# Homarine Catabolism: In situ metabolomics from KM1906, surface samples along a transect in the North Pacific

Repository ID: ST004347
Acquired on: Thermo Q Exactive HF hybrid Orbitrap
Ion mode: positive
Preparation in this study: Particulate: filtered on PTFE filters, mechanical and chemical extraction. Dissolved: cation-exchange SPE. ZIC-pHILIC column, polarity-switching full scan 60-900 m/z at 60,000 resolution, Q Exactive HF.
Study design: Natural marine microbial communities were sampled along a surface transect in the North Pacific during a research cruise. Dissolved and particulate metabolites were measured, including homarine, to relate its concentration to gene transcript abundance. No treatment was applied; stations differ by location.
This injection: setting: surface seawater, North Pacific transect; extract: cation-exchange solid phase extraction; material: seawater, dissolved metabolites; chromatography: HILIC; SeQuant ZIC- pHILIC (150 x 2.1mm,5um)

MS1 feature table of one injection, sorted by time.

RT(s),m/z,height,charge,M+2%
22,251.223,1.7e4,-,-
22,209.154,1.6e4,-,-
22,258.279,1.5e4,-,-
23,148.040,1.8e4,-,-
24,362.024,2.0e4,-,-
24,257.071,1.6e4,-,-
24,113.060,2.3e4,-,-
24,146.154,1.7e4,-,-
24,75.103,1.6e4,-,-
25,180.045,1.8e4,-,-
25,138.055,1.6e4,-,-
25,183.169,1.6e4,-,-
26,227.633,2.3e4,-,-
26,186.953,2.1e4,-,-
26,111.081,1.7e4,-,-
26,141.091,1.7e4,-,-
27,151.097,1.9e4,-,-
27,104.037,1.8e4,-,-
27,125.096,1.8e4,-,-
29,105.045,4.0e4,-,-
29,213.065,2.1e4,-,-
30,359.205,2.1e4,-,-
30,73.040,1.8e4,-,-
30,262.238,1.6e4,-,-
31,126.075,1.7e4,-,-
32,67.030,1.6e4,-,-
33,84.058,2.8e4,-,-
33,428.276,2.3e4,-,-
33,262.144,2.1e4,-,-
33,251.223,1.6e4,-,-
33,186.034,1.6e4,-,-
33,156.102,1.6e4,-,-
34,195.123,2.5e4,-,-
34,193.002,2.3e4,-,-
34,244.107,1.6e4,-,-
35,143.107,1.8e4,-,-
36,132.122,5.1e4,-,-
36,240.919,2.1e4,-,-
36,196.081,1.8e4,-,-
36,166.050,1.7e4,-,-
36,304.285,1.7e4,-,-
37,343.155,1.6e4,-,-
37,65.027,1.5e4,-,-
37,142.004,1.8e4,-,-
42,93.045,3.0e4,-,-
42,422.870,2.4e4,-,-
44,141.114,8.7e4,-,-
44,255.075,4.6e4,-,-
44,382.878,1.8e4,-,-
47,256.059,3.5e4,-,-
47,399.891,2.1e4,-,-
48,400.888,7.1e4,-,-
49,159.157,1.6e4,-,-
49,270.038,1.6e4,-,-
51,438.380,2.1e4,-,-
51,401.888,1.8e4,-,-
51,258.280,1.6e4,-,-
51,261.144,1.6e4,-,-
51,180.045,1.5e4,-,-
52,96.056,5.7e4,-,-
52,69.045,5.3e4,-,-
52,107.061,4.2e4,-,-
52,536.166,2.6e4,-,-
52,227.626,2.1e4,-,-
52,191.111,2.0e4,-,-
52,371.327,2.0e4,-,-
52,105.070,1.9e4,-,-
52,126.066,1.7e4,-,-
52,148.035,1.6e4,-,-
53,123.056,2.9e4,-,-
53,144.081,2.5e4,-,-
53,120.081,2.4e4,-,-
53,399.395,2.0e4,-,-
53,171.186,1.8e4,-,-
53,95.019,1.8e4,-,-
53,73.040,1.7e4,-,-
53,182.118,1.6e4,-,-
53,213.094,1.5e4,-,-
53,533.281,1.5e4,-,-
53,474.894,3.0e4,-,-
53,137.057,2.0e4,-,-
53,359.054,1.8e4,-,-
53,170.118,1.6e4,-,-
53,97.051,1.6e4,-,-
54,264.160,2.3e4,-,-
54,208.181,1.9e4,-,-
55,111.067,2.8e4,-,-
55,251.223,2.1e4,-,-
55,263.042,1.9e4,-,-
56,125.082,1.9e4,-,-
56,402.884,1.7e4,-,-
57,493.328,2.2e4,-,-
57,318.301,2.0e4,-,-
57,98.061,1.6e4,-,-
58,158.097,2.0e4,-,-
59,367.332,1.7e4,-,-
60,131.163,4.1e4,-,-
60,322.910,2.4e4,-,-
61,325.081,2.0e4,-,-
61,278.212,1.7e4,-,-
61,268.154,1.6e4,-,-
61,208.935,1.6e4,-,-
61,456.884,1.6e4,-,-
62,319.055,2.2e4,-,-
62,411.057,1.9e4,-,-
62,216.067,1.6e4,-,-
62,341.037,1.6e4,-,-
63,165.139,2.2e4,-,-
63,382.877,2.1e4,-,-
63,189.149,1.9e4,-,-
63,162.985,1.7e4,-,-
63,234.134,1.6e4,-,-
64,334.945,2.4e4,-,-
65,126.075,2.4e4,-,-
65,467.119,1.8e4,-,-
66,392.288,2.8e4,-,-
66,125.082,2.2e4,-,-
66,218.937,1.9e4,-,-
66,148.039,1.7e4,-,-
66,127.075,1.6e4,-,-
67,478.866,2.6e4,-,-
67,227.620,2.0e4,-,-
67,275.176,1.7e4,-,-
67,160.023,1.6e4,-,-
68,366.373,1.8e4,-,-
68,413.052,1.5e4,-,-
69,172.097,1.8e4,-,-
69,350.327,1.7e4,-,-
69,278.903,1.7e4,-,-
69,149.014,1.6e4,-,-
70,193.134,2.4e4,-,-
70,243.207,2.1e4,-,-
70,258.086,1.6e4,-,-
72,199.144,1.8e4,-,-
72,216.067,1.6e4,-,-
73,359.205,1.6e4,-,-
74,166.975,2.4e4,-,-
76,256.166,2.1e4,-,-
77,212.033,4.0e4,-,-
77,182.022,1.8e4,-,-
78,338.056,2.3e4,-,-
78,475.298,2.1e4,-,-
78,268.155,2.0e4,-,-
78,304.249,1.9e4,-,-
78,193.095,1.7e4,-,-
78,100.040,1.6e4,-,-
78,350.327,1.6e4,-,-
79,67.030,1.6e4,-,-
79,122.060,1.5e4,-,-
80,164.067,2.6e4,-,-
80,383.114,1.7e4,-,-
80,663.455,1.6e4,-,-
80,148.035,1.6e4,-,-
81,172.097,2.0e4,-,-
81,340.042,1.8e4,-,-
81,226.211,1.7e4,-,-
81,456.883,1.6e4,-,-
82,288.290,3.9e4,-,-
82,104.037,1.9e4,-,-
83,411.057,2.0e4,-,-
83,438.379,2.0e4,-,-
83,133.064,1.8e4,-,-
84,235.081,2.8e4,-,-
84,183.161,1.7e4,-,-
85,629.196,3.7e4,1,-
85,275.278,1.8e4,-,-
85,497.970,1.7e4,-,-
85,136.062,1.5e4,-,-
85,554.177,5.4e4,-,-
85,480.158,4.7e4,1,-
85,391.074,4.5e4,-,-
85,702.214,3.6e4,1,47
85,556.175,2.5e4,-,-
85,463.131,2.5e4,-,-
85,776.233,1.8e4,-,-
85,142.142,1.7e4,-,-
85,153.077,1.7e4,-,-
85,399.109,1.6e4,-,-
85,306.181,1.6e4,-,-
85,310.061,1.5e4,-,-
86,335.011,7.2e4,-,-
86,628.195,4.9e4,-,-
86,389.112,4.0e4,-,-
86,555.177,3.6e4,-,-
86,371.101,2.5e4,-,-
86,560.472,2.5e4,-,-
86,532.440,2.4e4,-,-
86,258.086,1.8e4,-,-
87,187.127,2.1e4,-,-
87,406.138,1.8e4,-,-
87,106.066,1.8e4,-,-
87,307.097,1.7e4,-,-
87,227.201,1.6e4,-,-
88,223.064,3.9e4,-,-
88,297.083,2.5e4,-,-
88,385.948,2.1e4,-,-
88,312.041,1.7e4,-,-
89,364.197,2.4e4,-,-
89,316.285,2.1e4,-,-
89,189.149,2.0e4,-,-
89,425.267,2.0e4,-,-
90,473.265,5.9e4,1,-
90,488.302,3.6e4,-,-
90,281.139,2.5e4,-,-
90,394.353,2.1e4,-,-
92,119.086,4.3e4,-,-
92,354.052,3.0e4,-,-
92,319.139,2.4e4,-,-
92,268.155,2.0e4,-,-
92,82.066,1.8e4,-,-
94,264.144,9.1e4,-,-
94,195.138,6.1e4,-,-
94,222.170,5.0e4,-,-
94,292.223,5.0e4,-,-
94,280.176,2.8e4,-,-
94,185.154,2.8e4,-,-
94,277.129,2.0e4,-,-
95,205.144,5.3e4,-,-
95,328.223,4.8e4,-,-
95,250.165,3.2e4,-,-
95,322.186,2.6e4,-,-
95,239.164,2.5e4,-,-
95,293.196,2.4e4,-,-
95,332.186,2.2e4,-,-
95,233.175,2.0e4,-,-
95,302.306,1.8e4,-,-
95,294.155,1.7e4,-,-
95,382.130,1.5e4,-,-
96,294.952,9.2e4,-,-
96,87.045,6.0e4,-,-
96,335.979,5.3e4,-,-
96,236.073,5.3e4,-,-
96,258.054,3.9e4,-,-
96,227.103,3.6e4,-,-
96,157.123,3.6e4,-,-
96,258.207,3.2e4,-,-
96,296.207,2.8e4,-,-
96,308.207,2.1e4,-,-
96,239.107,1.9e4,-,-
96,279.181,1.7e4,-,-
97,313.997,5.7e4,-,-
97,354.099,5.6e4,-,-
97,98.985,5.4e4,-,-
97,171.138,5.3e4,-,-
97,287.179,5.2e4,-,-
97,216.095,4.9e4,-,-
97,272.143,4.2e4,-,-
97,213.149,3.9e4,-,-
97,199.133,3.0e4,-,-
97,186.185,2.5e4,-,-
97,236.165,2.4e4,-,-
97,261.110,2.2e4,-,-
97,266.160,2.0e4,-,-
97,221.154,2.0e4,-,-
97,211.170,2.0e4,-,-
97,355.935,1.6e4,-,-
98,181.122,9.0e4,-,-
98,252.181,8.8e4,-,-
98,235.154,8.7e4,-,-
98,183.078,7.4e4,-,-
98,191.164,7.1e4,-,-
98,280.212,4.8e4,-,-
98,165.091,4.5e4,-,-
98,277.098,3.0e4,-,-
98,197.154,3.0e4,-,-
98,225.149,2.8e4,-,-
98,294.191,2.3e4,-,-
98,283.165,2.2e4,-,-
98,140.011,2.0e4,-,-
98,304.176,1.9e4,-,-
98,256.191,1.8e4,-,-
98,449.154,1.8e4,-,-
99,230.175,7.2e4,-,-
99,238.165,6.4e4,-,-
99,192.138,6.3e4,-,-
99,316.189,6.3e4,-,-
99,217.089,5.1e4,-,-
99,266.196,4.1e4,-,-
99,376.174,3.3e4,-,-
99,160.023,2.5e4,-,-
99,397.141,2.4e4,-,-
99,249.170,2.3e4,-,-
99,153.128,1.6e4,-,-
99,202.144,8.2e4,-,-
99,111.081,7.0e4,-,-
99,261.121,6.7e4,-,-
99,216.160,6.6e4,-,-
99,171.102,6.0e4,-,-
99,221.138,5.6e4,-,-
99,252.217,5.2e4,-,-
99,123.081,5.1e4,-,-
99,258.170,3.3e4,-,-
99,244.155,2.5e4,-,-
99,127.076,2.4e4,-,-
99,151.097,2.4e4,-,-
99,330.264,2.0e4,-,-
99,254.139,1.8e4,-,-
100,261.144,9.2e4,-,-
100,262.165,8.4e4,-,-
100,188.128,7.1e4,-,-
100,250.051,6.2e4,-,-
100,332.147,4.9e4,-,-
100,109.065,4.8e4,-,-
100,84.058,3.7e4,-,-
100,159.031,3.2e4,-,-
100,165.128,3.0e4,-,-
100,135.081,2.3e4,-,-
100,193.002,2.3e4,-,-
100,99.045,1.7e4,-,-
101,169.123,9.2e4,-,-
101,169.086,8.7e4,-,-
101,115.076,5.8e4,-,-
101,178.123,4.7e4,-,-
101,155.070,4.3e4,-,-
101,296.243,4.2e4,-,-
101,91.042,4.0e4,-,-
101,77.039,3.9e4,-,-
101,177.112,2.9e4,-,-
101,288.181,2.9e4,-,-
101,135.117,2.7e4,-,-
101,143.107,2.7e4,-,-
101,216.123,2.6e4,-,-
101,274.165,2.5e4,-,-
101,193.123,2.4e4,-,-
101,213.113,2.3e4,-,-
101,314.233,2.3e4,-,-
101,120.081,2.2e4,-,-
101,246.080,2.2e4,-,-
101,263.042,1.8e4,-,-
101,282.191,1.7e4,-,-
101,60.058,1.6e4,-,-
102,153.091,8.4e4,-,-
102,83.086,7.5e4,-,-
102,148.097,6.4e4,-,-
102,272.186,6.1e4,-,-
102,268.212,5.1e4,-,-
102,172.170,4.1e4,-,-
102,282.155,4.0e4,-,-
102,183.138,3.9e4,-,-
102,284.171,3.4e4,-,-
102,145.123,3.3e4,-,-
102,227.164,3.0e4,-,-
102,187.097,2.9e4,-,-
102,233.079,2.8e4,-,-
102,88.051,2.7e4,-,-
102,680.481,2.6e4,-,-
102,264.160,2.6e4,-,-
102,260.186,2.5e4,-,-
102,147.102,2.1e4,-,-
102,399.892,1.9e4,-,-
103,101.097,8.8e4,-,-
103,105.045,4.7e4,-,-
103,237.091,3.9e4,-,-
103,339.088,3.2e4,-,-
103,215.164,2.9e4,-,-
103,247.111,2.8e4,-,-
103,222.149,2.3e4,-,-
103,147.081,2.1e4,-,-
103,223.133,2.1e4,-,-
103,246.207,2.1e4,-,-
103,71.050,1.8e4,-,-
104,91.055,9.4e4,-,-
104,155.107,8.1e4,-,-
104,95.086,7.9e4,-,-
104,208.155,7.3e4,-,-
104,255.159,5.7e4,-,-
104,252.067,5.7e4,-,-
104,300.160,4.6e4,-,-
104,255.102,3.8e4,-,-
104,197.117,3.6e4,-,-
104,243.207,2.8e4,-,-
104,123.044,2.8e4,-,-
104,136.112,2.7e4,-,-
104,170.154,2.7e4,-,-
104,133.101,2.6e4,-,-
104,260.222,2.5e4,-,-
104,240.181,2.5e4,-,-
104,246.243,1.9e4,-,-
104,173.165,1.8e4,-,-
105,123.117,7.3e4,-,-
105,326.182,5.3e4,-,-
105,237.170,5.3e4,-,-
105,209.154,4.6e4,-,-
105,111.045,4.2e4,-,-
105,137.096,3.7e4,-,-
105,290.196,3.5e4,-,-
105,256.059,3.5e4,-,-
105,407.228,3.5e4,-,-
105,243.244,3.3e4,-,-
105,186.113,3.1e4,-,-
105,127.112,2.9e4,-,-
105,178.086,2.6e4,-,-
105,188.107,2.5e4,-,-
105,237.149,2.1e4,-,-
105,361.164,1.8e4,-,-
106,168.138,7.4e4,-,-
106,107.086,6.5e4,-,-
106,151.112,5.9e4,-,-
106,172.146,5.3e4,-,-
106,318.028,4.4e4,-,-
